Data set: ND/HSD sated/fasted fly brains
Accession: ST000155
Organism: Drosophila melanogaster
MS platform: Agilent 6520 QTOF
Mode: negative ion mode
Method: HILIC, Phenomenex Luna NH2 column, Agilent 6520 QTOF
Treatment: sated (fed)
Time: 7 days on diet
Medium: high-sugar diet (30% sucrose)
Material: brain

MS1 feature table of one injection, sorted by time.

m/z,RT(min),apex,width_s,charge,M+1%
339.894,22.45,6.7e2,6,-,-
198.952,22.45,6.6e2,7,-,-
455.838,22.47,8.6e2,16,-,-
596.810,22.47,8.0e2,50,-,-
260.919,22.49,1.1e3,58,-,-
353.857,22.49,1.0e3,49,-,-
287.910,22.49,7.9e2,13,-,-
121.131,22.49,7.8e2,61,-,-
313.901,22.49,7.5e2,5,-,-
214.914,22.54,1.9e3,84,-,-
157.126,22.54,1.0e3,12,-,-
364.892,22.54,8.8e2,12,-,-
274.881,22.55,2.1e3,104,-,-
288.911,22.55,1.6e3,170,-,-
533.816,22.55,9.1e2,12,-,-
254.962,22.57,8.2e2,12,-,-
329.033,22.57,6.6e2,13,-,-
150.939,22.59,9.4e2,19,-,-
285.050,22.59,6.5e2,13,-,-
343.996,22.60,1.9e3,33,-,-
399.861,22.62,7.9e2,24,-,-
176.979,22.65,7.3e2,15,-,-
364.887,22.67,8.2e2,12,-,-
554.811,22.67,8.1e2,8,-,-
639.781,22.67,6.6e2,18,-,-
440.036,22.69,2.0e3,16,-,-
390.868,22.69,1.2e3,26,-,-
194.903,22.69,1.0e3,9,-,-
432.827,22.69,9.3e2,7,1,37
657.791,22.69,8.3e2,46,-,-
275.881,22.69,6.4e2,15,-,-
880.022,22.70,1.5e3,211,-,-
463.024,22.70,8.3e2,13,-,-
553.821,22.70,7.2e2,8,-,-
440.040,22.72,2.1e3,14,-,-
519.020,22.72,1.4e3,11,-,-
518.030,22.72,9.3e2,9,-,-
478.992,22.72,8.2e2,10,-,-
379.906,22.72,6.4e2,23,-,-
503.999,22.74,1.2e3,12,-,-
